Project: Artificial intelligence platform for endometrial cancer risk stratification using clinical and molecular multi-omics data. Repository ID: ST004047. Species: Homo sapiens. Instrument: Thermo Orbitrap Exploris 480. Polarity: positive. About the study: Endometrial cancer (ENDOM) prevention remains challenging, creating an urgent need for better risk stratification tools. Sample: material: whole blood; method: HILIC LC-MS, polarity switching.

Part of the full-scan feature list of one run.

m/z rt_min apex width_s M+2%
751.901 7.19 1.2e6 18 -
680.873 7.19 1.2e6 10 -
896.854 7.19 1.1e6 10 -
839.821 7.19 8.9e5 9 -
724.862 7.19 8.0e5 9 -
1068.790 7.19 6.7e5 7 -
1092.752 7.19 6.7e5 7 -
666.791 7.19 5.6e5 8 -
602.922 7.20 6.0e6 13 -
790.890 7.20 2.8e6 13 -
716.816 7.20 2.0e6 10 -
627.891 7.20 1.6e6 8 -
928.745 7.20 1.4e6 9 -
578.904 7.20 1.4e6 14 -
675.815 7.20 1.2e6 7 -
721.877 7.20 1.2e6 10 -
756.811 7.20 1.1e6 9 -
622.833 7.20 1.1e6 9 -
769.799 7.20 9.0e5 7 -
593.812 7.20 8.1e5 9 -
851.802 7.20 8.0e5 8 -
388.990 7.20 8.0e5 16 -
986.787 7.20 7.8e5 10 -
430.929 7.20 7.7e5 13 -
952.707 7.20 7.3e5 11 -
513.003 7.20 6.7e5 11 -
1010.748 7.20 6.3e5 9 -
1002.820 7.20 5.8e5 7 -
504.888 7.21 4.7e6 11 -
422.885 7.21 4.6e6 11 -
692.855 7.21 3.6e6 11 -
774.859 7.21 3.5e6 13 -
610.852 7.21 2.6e6 11 -
798.819 7.21 1.8e6 11 -
732.848 7.21 1.7e6 9 -
78.956 7.21 1.5e6 22 -
390.936 7.21 1.4e6 21 -
650.845 7.21 1.4e6 11 -
687.795 7.21 1.3e6 5 -
370.052 7.21 1.3e6 11 -
651.854 7.21 1.2e6 8 -
392.034 7.21 1.1e6 11 -
663.835 7.21 9.9e5 11 -
762.876 7.21 9.8e5 7 -
745.838 7.21 9.3e5 8 -
810.800 7.21 8.8e5 5 -
545.888 7.21 7.8e5 13 -
728.797 7.21 7.8e5 9 -
187.006 7.21 7.3e5 4 -
872.837 7.21 7.0e5 11 -
700.900 7.21 6.7e5 12 -
104.997 7.21 6.4e5 3 -
613.780 7.21 6.3e5 9 -
168.946 7.21 6.0e5 12 -
581.831 7.21 5.8e5 9 -
770.864 7.21 5.5e5 5 -
708.887 7.22 3.5e6 13 -
880.823 7.22 1.6e6 9 -
863.781 7.22 1.1e6 7 -
786.836 7.22 9.2e5 7 -
862.773 7.22 6.9e5 11 -
892.803 7.22 6.5e5 5 -
790.835 7.22 5.6e5 10 -
781.778 7.22 5.1e5 9 -
358.892 7.22 5.1e5 7 -
332.895 7.23 2.1e6 13 -
822.782 7.23 1.8e6 10 -
904.784 7.23 1.3e6 11 -
838.811 7.23 1.1e6 11 -
414.016 7.23 9.3e5 7 -
602.866 7.23 9.0e5 11 -
757.817 7.23 7.5e5 11 -
857.865 7.23 5.8e5 9 -
875.763 7.23 5.6e5 7 -
605.793 7.24 1.9e6 6 -
886.734 7.24 9.6e5 10 -
536.894 7.24 8.3e5 11 -
699.776 7.24 7.9e5 7 -
160.901 7.24 7.1e5 13 -
846.742 7.24 6.8e5 5 -
540.830 7.24 5.2e5 6 -
626.884 7.26 3.4e6 13 -
544.881 7.26 3.1e6 11 -
740.778 7.26 1.5e6 9 -
266.923 7.26 1.1e6 17 -
646.794 7.26 1.0e6 7 -
146.926 7.26 8.6e5 16 -
250.892 7.26 6.9e5 11 -
348.926 7.26 6.7e5 13 -
1034.710 7.26 6.1e5 7 -
560.855 7.26 5.6e5 9 -
659.841 7.26 5.3e5 7 -
446.846 7.27 2.5e6 10 -
462.877 7.27 2.2e6 11 -
552.811 7.27 1.7e6 8 -
954.686 7.27 1.4e6 9 -
572.807 7.27 1.1e6 7 -
372.887 7.27 7.9e5 12 -
864.752 7.27 7.6e5 7 -
822.740 7.27 7.4e5 5 -
642.858 7.27 5.8e5 9 -
711.757 7.27 5.3e5 4 -
356.913 7.28 6.2e6 12 -
340.882 7.28 3.9e6 10 -
306.977 7.28 3.1e6 6 -
380.874 7.28 2.3e6 9 -
528.849 7.28 2.3e6 9 -
658.775 7.28 1.7e6 7 -
870.703 7.28 1.7e6 7 -
764.739 7.28 1.6e6 8 -
634.814 7.28 1.6e6 9 -
568.842 7.28 1.2e6 9 -
486.839 7.28 1.1e6 8 -
780.771 7.28 9.6e5 5 -
454.890 7.28 9.6e5 7 -
592.803 7.28 8.9e5 7 -
346.969 7.28 8.6e5 5 -
290.884 7.28 8.2e5 9 -
625.789 7.28 6.8e5 7 -
388.978 7.28 6.2e5 5 -
976.667 7.28 5.9e5 9 -
234.918 7.29 5.5e6 13 -
241.031 7.29 3.8e6 7 -
284.995 7.29 3.5e6 6 -
263.014 7.29 2.6e6 7 -
674.807 7.29 1.1e6 7 -
698.767 7.29 1.0e6 8 -
412.941 7.29 7.2e5 4 -
452.934 7.29 6.7e5 5 -
494.944 7.29 6.5e5 4 -
970.660 7.29 5.4e5 5 -
801.363 7.30 5.5e5 4 -
162.112 7.31 2.7e6 5 -
178.059 7.31 1.7e6 3 -
175.119 7.31 1.5e6 3 -
696.939 7.31 1.3e6 3 -
140.068 7.31 1.2e6 3 -
712.970 7.31 9.6e5 3 -
654.929 7.31 7.0e5 3 -
485.011 7.32 4.6e6 3 -
508.972 7.32 4.1e6 3 -
548.964 7.32 3.0e6 3 -
590.975 7.32 2.4e6 3 -
525.003 7.32 2.3e6 3 -
518.986 7.32 2.0e6 3 -
672.978 7.32 1.9e6 3 -
642.999 7.32 1.9e6 3 -
600.989 7.32 1.6e6 3 -
630.967 7.32 1.6e6 3 -
614.936 7.32 1.3e6 3 -
567.014 7.32 1.2e6 3 -
757.399 7.32 1.2e6 3 -
778.943 7.32 8.2e5 4 -
733.045 7.33 6.3e6 3 -
156.077 7.33 5.4e6 3 -
560.997 7.33 5.3e6 3 -
717.080 7.33 4.3e6 3 -
110.071 7.33 2.5e6 3 -
129.066 7.33 1.3e6 3 -
116.071 7.33 7.4e5 3 -
118.086 7.33 7.1e5 3 -
695.098 7.34 4.8e6 3 -
390.983 7.34 3.2e6 3 -
749.011 7.34 2.9e6 3 -
355.033 7.34 2.5e6 3 -
1019.119 7.36 5.5e6 9 -
369.001 7.36 5.0e6 10 -
1003.152 7.36 4.6e6 3 -
981.171 7.37 6.0e6 5 -
394.053 7.37 4.7e6 10 -
102.055 7.38 4.5e6 7 -
78.771 7.38 3.8e6 7 -
78.769 7.38 2.7e6 7 -
649.110 7.38 2.6e6 7 -
937.206 7.39 5.7e6 5 -
71.680 7.39 5.4e6 7 -
261.077 7.39 4.7e6 6 -
664.087 7.39 2.6e6 5 -
73.566 7.39 1.9e6 5 -
74.060 7.40 5.1e6 5 -
630.155 7.40 4.9e6 6 -
243.066 7.40 4.1e6 6 -
915.227 7.40 3.0e6 3 -
73.275 7.40 2.7e6 5 -
75.896 7.40 2.6e6 7 -
316.107 7.40 2.5e6 9 -
269.045 7.40 2.4e6 8 -
74.123 7.40 1.9e6 8 -
721.013 7.41 6.0e6 5 -
315.048 7.41 5.4e6 5 -
315.117 7.41 4.3e6 7 -
284.092 7.41 2.4e6 7 -
73.274 7.41 2.1e6 5 -
687.057 7.42 4.1e6 6 -
1029.066 7.42 3.8e6 5 -
1057.069 7.42 2.1e6 8 -
310.071 7.44 5.4e6 8 -
685.068 7.44 4.3e6 7 -
225.055 7.44 3.4e6 6 -
266.082 7.44 2.4e6 7 -
